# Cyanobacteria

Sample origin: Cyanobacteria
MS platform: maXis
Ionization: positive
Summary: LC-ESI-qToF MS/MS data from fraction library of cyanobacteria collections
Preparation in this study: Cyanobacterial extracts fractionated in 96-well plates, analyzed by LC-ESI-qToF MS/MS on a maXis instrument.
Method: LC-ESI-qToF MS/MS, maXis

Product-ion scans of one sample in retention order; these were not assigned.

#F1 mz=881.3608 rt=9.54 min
s (above 50% of base peak): 471.1053 473.1016
m (10-50%): 172.1150 472.1091 474.1070 475.0937
w (below 10%): 175.1076 200.9500 747.5137 815.5214

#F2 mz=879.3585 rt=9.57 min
s (above 50% of base peak): 471.1058 473.1027
m (10-50%): 172.1077 226.9514 362.9202 469.1053 472.1025 474.1072 475.0962 573.1984

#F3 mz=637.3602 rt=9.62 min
s (above 50% of base peak): 545.2563
m (10-50%): 158.9644 226.9484 363.9288 546.2565 559.2645 573.2462 575.2634 619.2902 634.4551

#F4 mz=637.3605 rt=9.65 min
s (above 50% of base peak): 362.9210 545.2526 619.2888 620.2852
m (10-50%): 226.9501 472.2267 546.2523 547.2605 573.2434 574.2510

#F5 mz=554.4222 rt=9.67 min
s (above 50% of base peak): 543.3764 551.3492 551.8979 552.3896
m (10-50%): 133.0851 158.9626 226.9439 543.8757 552.3588 552.8926

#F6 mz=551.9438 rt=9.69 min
s (above 50% of base peak): 130.9876 133.0847 177.1060 254.1362 262.2491 358.2676 436.7991 482.2843 530.9505 543.3787

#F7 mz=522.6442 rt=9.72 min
s (above 50% of base peak): 165.0724 243.1463 449.3454 520.3296 520.5817 520.6176
m (10-50%): 184.8915 217.1045 504.3140 519.8632

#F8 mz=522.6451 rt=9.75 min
s (above 50% of base peak): 168.9736 182.1148 188.1036 193.1175 262.1272 270.3170 271.3079 285.2863 320.8641 520.5785

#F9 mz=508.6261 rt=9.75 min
s (above 50% of base peak): 158.9623 169.0823 179.1088 243.1089 256.2631 261.1486 373.2139 382.7297 423.1788 471.1084

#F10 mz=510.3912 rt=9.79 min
s (above 50% of base peak): 508.5800
m (10-50%): 374.8790 507.3214 507.8141 508.3352
w (below 10%): 166.0870 188.1009 226.9553 358.2622 471.0972

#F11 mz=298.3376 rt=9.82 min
s (above 50% of base peak): 109.0956 125.0909 126.1123 158.9730 159.1261 184.8898 249.1279 249.8761 274.9784 296.1572

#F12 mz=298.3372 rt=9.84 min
s (above 50% of base peak): 137.1328 161.1434 184.8893 209.0442 209.9602 218.0822 231.8766 239.0647 273.1076 296.1611

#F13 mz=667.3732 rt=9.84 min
s (above 50% of base peak): 566.2844
m (10-50%): 422.2442 465.2332 503.2404 521.2856 522.2901 549.2900 550.2893 575.2589 593.2781

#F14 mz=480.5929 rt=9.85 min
s (above 50% of base peak): 187.0573 240.2693 240.9021 256.2983 389.8009 414.2538 427.8592 441.2937 449.2151 450.2448

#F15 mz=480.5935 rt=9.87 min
s (above 50% of base peak): 149.0567 149.1491 254.2844 258.1962 305.8318 312.0648 395.4053 413.2669 478.2935 478.4327

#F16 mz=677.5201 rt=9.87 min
s (above 50% of base peak): 179.1122 209.1108 209.9837 269.0585 292.2501 404.9161 529.4963 595.3748 656.8878 675.5762

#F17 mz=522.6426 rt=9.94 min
s (above 50% of base peak): 184.8893 227.1402 270.3128 390.7956 435.1630 455.2873 455.3255 519.3550 519.8312 520.5881

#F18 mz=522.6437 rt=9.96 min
s (above 50% of base peak): 320.8643 383.1875 397.3217 520.5101
m (10-50%): 133.0826 177.1251 184.8905 265.2686 389.1768 442.3033

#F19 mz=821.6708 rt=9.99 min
s (above 50% of base peak): 226.9555 242.9227 299.1618 430.9044 506.4299 540.1992 544.1609 611.8241 817.1832 817.5132

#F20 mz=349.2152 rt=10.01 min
s (above 50% of base peak): 160.1293 198.2030 207.1349 218.1759 293.2705 300.0845 306.7467 346.1682 346.2349 347.1538

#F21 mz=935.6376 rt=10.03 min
s (above 50% of base peak): 465.2246 503.2435 504.2499 534.2253 534.2598 579.2558 933.5827
m (10-50%): 580.2590 581.2556 735.3336

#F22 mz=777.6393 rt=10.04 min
s (above 50% of base peak): 226.9529 299.0961 393.2956 413.2588 441.2978
m (10-50%): 165.0084 186.1220 310.1509 362.9278 368.0485

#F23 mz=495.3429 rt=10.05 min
s (above 50% of base peak): 226.9521
m (10-50%): 156.1405 158.9652 277.9100 357.1519 362.9213 463.7722 475.2330 492.5475 493.3715

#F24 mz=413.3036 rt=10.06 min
s (above 50% of base peak): 301.1412
m (10-50%): 137.0230 302.1440 303.2607 371.1609 372.1674 373.2316 395.3662 411.3892 411.4738

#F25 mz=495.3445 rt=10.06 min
s (above 50% of base peak): 226.9498 493.5613
m (10-50%): 123.1178 158.9689 227.9535 362.3325 362.9249 451.3043 455.1340 463.7776

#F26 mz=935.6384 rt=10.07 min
s (above 50% of base peak): 492.2224 503.2383 534.2554 535.2637 579.2570 580.2574 638.2683 933.5806
m (10-50%): 452.2137 494.2656

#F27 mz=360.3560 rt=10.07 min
s (above 50% of base peak): 226.9528
m (10-50%): 86.0733 149.0245 158.9640 227.9565 269.0019 330.2929 340.8753 346.9164 358.2394

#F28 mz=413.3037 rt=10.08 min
s (above 50% of base peak): 109.1018 145.1031 196.9833 267.2695 273.7224 325.3137 345.2320 349.1852 371.1585 410.4731

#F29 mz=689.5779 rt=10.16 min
s (above 50% of base peak): 158.9597 226.9525 274.0527 281.1579 362.9173 378.3455 402.8913 528.9008 582.8983 686.5600

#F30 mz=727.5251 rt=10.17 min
s (above 50% of base peak): 133.9912 234.0273 321.2466 322.7965 430.9181 461.3209 542.8680 605.2737 724.5112 725.5034

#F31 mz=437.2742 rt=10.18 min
s (above 50% of base peak): 434.2788 434.3260 435.2740
m (10-50%): 252.8709 302.9950 371.1618 371.2288 378.3404 402.7595 435.2294

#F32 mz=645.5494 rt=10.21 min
s (above 50% of base peak): 135.1175 226.9519 232.9749 270.9774 298.2813 305.2781 338.1920 362.9231 628.6118 642.4527

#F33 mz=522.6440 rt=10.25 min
s (above 50% of base peak): 270.3156 520.5803
m (10-50%): 226.9574 317.8945 377.3836 388.8560 504.3224 516.1125 518.8524 520.9067

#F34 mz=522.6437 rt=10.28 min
s (above 50% of base peak): 135.1195 184.8843 268.2967 320.8498 320.8819 384.2144 456.8308 514.8295 520.3366 520.5792

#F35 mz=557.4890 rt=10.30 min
s (above 50% of base peak): 90.9786 224.9323 226.1248 238.9046 284.9136 374.9141 439.9252 555.3619 555.4088 555.8575

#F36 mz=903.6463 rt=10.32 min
s (above 50% of base peak): 226.9499
m (10-50%): 265.9542 362.9232 492.2537 519.2397 564.2769 566.9031 606.2798 634.8813 702.8608

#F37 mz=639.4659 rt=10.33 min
s (above 50% of base peak): 283.2654 636.3207
m (10-50%): 159.9657 330.7130 348.1819 376.1982 431.9177 563.2864 569.3119 636.4229

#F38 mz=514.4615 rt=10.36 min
s (above 50% of base peak): 138.1342 177.1117 242.9291 243.9413 383.1777 464.7797 473.1003 474.1041 512.3169 512.8135

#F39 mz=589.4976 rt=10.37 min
s (above 50% of base peak): 226.9532 388.8578 456.8280 573.3958 587.3285 587.4307
m (10-50%): 320.9573 337.1643 374.2826 531.2537

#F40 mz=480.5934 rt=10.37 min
s (above 50% of base peak): 226.9576 239.0831 246.9751 307.1864 376.1946 413.2555 462.4321 473.2919 477.3093 478.2880

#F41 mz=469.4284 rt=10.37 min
s (above 50% of base peak): 129.9895 158.9682 185.0107 332.8228 352.1479 427.2812 466.3108 466.5291 467.3105 467.5337

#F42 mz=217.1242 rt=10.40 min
s (above 50% of base peak): 215.0837 215.1245
m (10-50%): 154.9669 174.1270 204.1307 215.1479

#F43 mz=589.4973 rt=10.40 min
s (above 50% of base peak): 156.0754 184.8884 215.0892 320.8616 421.1685 460.3513 525.2853 554.3715 587.4269
m (10-50%): 94.0644

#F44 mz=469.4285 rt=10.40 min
s (above 50% of base peak): 116.0530 128.9557 226.9490 265.9578 283.1803 308.1923 430.1970 438.7666 452.3592 466.5343

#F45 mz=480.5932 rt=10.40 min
s (above 50% of base peak): 188.1042 242.2727 267.1522 276.1552 297.0801 344.1286 447.4250 466.3826 466.4385 478.7840

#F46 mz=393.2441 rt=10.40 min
s (above 50% of base peak): 158.9868 199.2051 310.9864 391.1548 391.2089
m (10-50%): 158.9661 226.9576 323.1434 349.2046 377.3850

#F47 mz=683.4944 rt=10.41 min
s (above 50% of base peak): 155.1429 206.0858 209.0417 226.9561 265.9696 266.0442 495.3683 585.5053 613.3424 619.3851

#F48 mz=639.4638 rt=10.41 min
s (above 50% of base peak): 150.1246 283.2599 569.3176
m (10-50%): 138.0527 199.1742 255.2353 341.2993 504.9322 570.3223 637.4214

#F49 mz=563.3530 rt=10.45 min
s (above 50% of base peak): 226.9510 294.9509 362.9229 430.9104 448.2292 471.3448 535.2629 536.3093 561.3931
m (10-50%): 461.2347

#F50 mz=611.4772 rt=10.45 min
s (above 50% of base peak): 135.0039 158.9604 200.9574 222.0790 226.9521 275.1729 474.9362 588.8690 601.4427 609.3764

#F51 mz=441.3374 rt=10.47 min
s (above 50% of base peak): 226.9470 315.1614 371.1609 399.2456 439.2453
m (10-50%): 133.1031 237.1727 265.9557 351.7032 439.8120

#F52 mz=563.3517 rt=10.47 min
s (above 50% of base peak): 158.9630 226.9528 362.9243 435.2455 535.2654 535.3002 561.3935
m (10-50%): 430.9080 447.2206 534.2546

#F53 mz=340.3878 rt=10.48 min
s (above 50% of base peak): 107.9705 160.1317 180.0422 269.9886 338.1401

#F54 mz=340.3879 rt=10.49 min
s (above 50% of base peak): 126.9743 134.9994 136.0048 155.0731 189.0849 239.0030 303.1606 338.3381

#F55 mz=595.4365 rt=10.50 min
s (above 50% of base peak): 158.9656 174.9389 362.9252 525.2837 564.3809 564.8444 592.4631 593.4313
m (10-50%): 228.9554 562.3782

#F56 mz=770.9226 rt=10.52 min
s (above 50% of base peak): 158.9650 226.9500 430.9133 498.8981
m (10-50%): 294.9428 347.2651 566.8910 634.8806 702.8658 767.5417

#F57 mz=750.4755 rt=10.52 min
s (above 50% of base peak): 709.3802 710.3866 711.3826
m (10-50%): 712.3812
w (below 10%): 144.9833 165.0902 441.3002 713.3932 746.8450 747.8397

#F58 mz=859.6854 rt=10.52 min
s (above 50% of base peak): 441.2973
m (10-50%): 315.1549 442.2998
w (below 10%): 158.9663 192.1040 226.9505 430.9102 439.2073 443.2997 472.9234

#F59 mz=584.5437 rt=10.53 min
s (above 50% of base peak): 171.0638 362.9258 441.3193 442.3375 516.4294 567.4677 582.4030
m (10-50%): 149.1291 289.2562 316.1974

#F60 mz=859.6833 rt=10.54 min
s (above 50% of base peak): 441.2971
m (10-50%): 442.3014
w (below 10%): 226.9491 315.1563 442.3827 443.2984 444.3109 447.8884 743.9859 856.6852

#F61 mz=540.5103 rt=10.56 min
s (above 50% of base peak): 397.2938 398.2969 538.5938
m (10-50%): 226.9527 265.9640 270.9773 303.9580 389.2276 524.4650 538.3046

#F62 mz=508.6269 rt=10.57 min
s (above 50% of base peak): 441.2985 442.3014
m (10-50%): 177.1172 232.1286 251.1267 306.8914 318.7862 373.7130 443.3169 465.2908

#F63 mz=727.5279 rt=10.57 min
s (above 50% of base peak): 167.0036 174.9364 226.9555 252.8728 308.9048 442.8645 657.4066 686.4324 725.1405 725.2707

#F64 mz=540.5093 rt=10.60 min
s (above 50% of base peak): 122.0956 184.8889 320.8537 397.2896 398.2917 406.9692 458.9456 523.4411 537.6052 538.5918

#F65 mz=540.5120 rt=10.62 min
s (above 50% of base peak): 122.0965 271.1545 397.2968 523.4445 537.6117 538.5891 538.5979
m (10-50%): 210.1213 381.1662 389.2352

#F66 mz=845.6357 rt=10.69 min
s (above 50% of base peak): 447.2140 461.2324 462.2412 463.2444 549.2805
m (10-50%): 427.2813 441.2994 548.2805 577.2746 645.3516

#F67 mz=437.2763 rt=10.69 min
s (above 50% of base peak): 434.2896
m (10-50%): 133.1006 149.0219 201.0537 206.1276 215.0797 311.2165 371.1603 403.1370 435.2848

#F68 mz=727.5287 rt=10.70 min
s (above 50% of base peak): 226.9494 252.8740 305.1728 592.4923 658.3617 685.4354
m (10-50%): 222.0431 232.9285 331.2480 497.2367

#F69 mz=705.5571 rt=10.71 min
s (above 50% of base peak): 226.9519 362.9261 430.9143
m (10-50%): 158.9651 294.9392 401.9346 441.3008 498.9013 499.8973 566.8901

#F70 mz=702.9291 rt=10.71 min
s (above 50% of base peak): 199.1682 226.9499 430.9126
m (10-50%): 129.9898 158.9633 362.9293 566.8904 634.8611 699.4360 700.5350

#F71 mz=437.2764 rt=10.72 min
s (above 50% of base peak): 434.2496 434.2879 435.3783
m (10-50%): 188.9915 196.9748 254.8929 299.0062 320.8727 388.8738 434.1998

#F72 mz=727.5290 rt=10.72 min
s (above 50% of base peak): 226.9519 252.8794 285.9553 305.1765 306.1820 311.2519 579.2885
m (10-50%): 184.8881 458.7964 658.3827

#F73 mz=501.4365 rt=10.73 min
s (above 50% of base peak): 226.9527
m (10-50%): 158.9667
w (below 10%): 184.8794 227.9582 300.9742 337.9276 362.9268 388.8563 388.8856 499.2777

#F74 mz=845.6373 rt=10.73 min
s (above 50% of base peak): 226.9513 447.2166 462.2431
m (10-50%): 427.2823 430.9152 461.2361 463.2465 517.2615 549.2822 577.2825

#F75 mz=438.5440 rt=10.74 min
s (above 50% of base peak): 100.1164 203.1078 218.9349 239.1874 260.8914 315.1562 344.1754 357.1391 373.7317 436.2511

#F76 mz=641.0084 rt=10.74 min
s (above 50% of base peak): 639.4091
m (10-50%): 226.9491 265.9590 283.2609 571.4703
w (below 10%): 201.9636 255.2745 315.1684 596.0622 629.4576

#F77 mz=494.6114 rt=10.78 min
s (above 50% of base peak): 226.9499
m (10-50%): 158.9646 269.2957 270.3139 294.9562 381.3875 389.2782 427.2739 455.3064 492.3000

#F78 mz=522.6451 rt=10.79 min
s (above 50% of base peak): 177.1221 184.8924 252.8732 320.8675 340.3978 442.3050 519.5643 520.5776
m (10-50%): 337.8875 518.3345

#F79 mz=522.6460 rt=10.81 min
s (above 50% of base peak): 184.8900 252.8744 254.2897 320.8668 399.3785 455.3112
m (10-50%): 155.0333 204.9838 301.0711 519.8434

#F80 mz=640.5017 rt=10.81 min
s (above 50% of base peak): 226.9532 255.2278 285.2761 363.2194 399.2473 457.8680 507.1417 576.9013 637.3929 638.4630

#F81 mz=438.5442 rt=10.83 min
s (above 50% of base peak): 242.2909 362.9232 371.1650
m (10-50%): 111.1153 210.1181 214.2478 215.2665 301.2088 302.2112 421.3461

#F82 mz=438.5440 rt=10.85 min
s (above 50% of base peak): 214.2556 226.9525 371.1679
m (10-50%): 121.0639 216.9252 268.3035 289.0560 301.1975 408.8588 436.2185

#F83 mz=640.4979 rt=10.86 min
s (above 50% of base peak): 141.1627 171.0673 255.2337 282.3156 283.2604 532.3362 538.5850 570.3103
m (10-50%): 637.4277 638.9733

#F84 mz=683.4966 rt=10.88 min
s (above 50% of base peak): 132.9836 158.9603 320.8650 346.7977 372.1136 480.9018 613.3477 618.5112 640.4839
m (10-50%): 520.2164

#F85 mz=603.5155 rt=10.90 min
s (above 50% of base peak): 226.9497 460.3384
m (10-50%): 173.0820 265.9624 362.9221 377.1862 415.1319 430.9085 600.4924 601.4958

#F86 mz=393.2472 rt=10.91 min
s (above 50% of base peak): 129.9898 149.0244 158.9602 166.0886 226.9522 370.7519 390.6927 391.2509
m (10-50%): 277.1337 389.1837

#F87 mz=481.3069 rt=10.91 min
s (above 50% of base peak): 441.2970
m (10-50%): 266.1079 313.3125 434.3656 442.2985 478.3303 479.2708
w (below 10%): 228.9519 312.0739 381.2202

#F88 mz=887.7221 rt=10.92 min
s (above 50% of base peak): 455.3150
m (10-50%): 226.9501 456.3186 457.3243
w (below 10%): 469.9256 551.2762 611.3021 630.4158 634.9207 885.6986

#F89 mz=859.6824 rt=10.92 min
s (above 50% of base peak): 441.2979
m (10-50%): 226.9523 315.1608 362.9309 427.2849 438.5019 439.5101 442.3029 443.3077 771.5264

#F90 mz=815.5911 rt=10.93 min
s (above 50% of base peak): 176.0634 200.9505 226.9536 242.9254 243.9345 309.1193 362.9290 370.2253 381.3409 455.3317

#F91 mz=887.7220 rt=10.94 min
s (above 50% of base peak): 455.3094
m (10-50%): 226.9516 456.3169 457.3187
w (below 10%): 182.1459 451.2128 456.1678 466.5329 494.5604 885.5606

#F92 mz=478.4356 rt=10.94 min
s (above 50% of base peak): 441.2971
m (10-50%): 136.1129 157.1182 177.1132 184.8929 257.3150 433.3323 475.2933 476.1080 476.7996

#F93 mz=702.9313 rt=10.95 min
s (above 50% of base peak): 226.9513
m (10-50%): 158.9619 271.0779 311.9241 362.9263 430.9151 432.9388 498.9010 566.8919 701.3885

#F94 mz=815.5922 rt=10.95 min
s (above 50% of base peak): 158.9633 226.9554 295.1762 455.3080 456.3074 811.5690
m (10-50%): 270.9739 381.3109 747.7621 792.0075

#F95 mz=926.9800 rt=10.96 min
s (above 50% of base peak): 494.5642
m (10-50%): 226.9527 227.2039 320.8687 429.3547 495.5676 496.5701 498.8968 508.5755 790.0150

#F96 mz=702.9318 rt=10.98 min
s (above 50% of base peak): 226.9510 430.9123
m (10-50%): 158.9606 227.9496 265.9557 271.0786 320.8616 469.9150 498.8964 701.3788

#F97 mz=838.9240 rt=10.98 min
s (above 50% of base peak): 226.9520
m (10-50%): 158.9653 243.9351 362.9232 430.9101 431.9083 566.8871 634.8770 702.8638 773.4905

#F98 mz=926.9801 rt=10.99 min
s (above 50% of base peak): 494.5665 495.5677
m (10-50%): 226.9494 243.9455 401.9368 498.9124 508.5850 509.5797 859.5379 923.0049

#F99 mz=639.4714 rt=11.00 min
s (above 50% of base peak): 150.1306 226.9480 265.9598 266.9700 280.2643 283.2633 389.0119 436.9415 547.5916 553.3109

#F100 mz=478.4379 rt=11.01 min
s (above 50% of base peak): 226.9461 441.2932
m (10-50%): 149.0238 184.8843 266.1123 411.2212 422.3321 438.1819 475.3151 475.8011
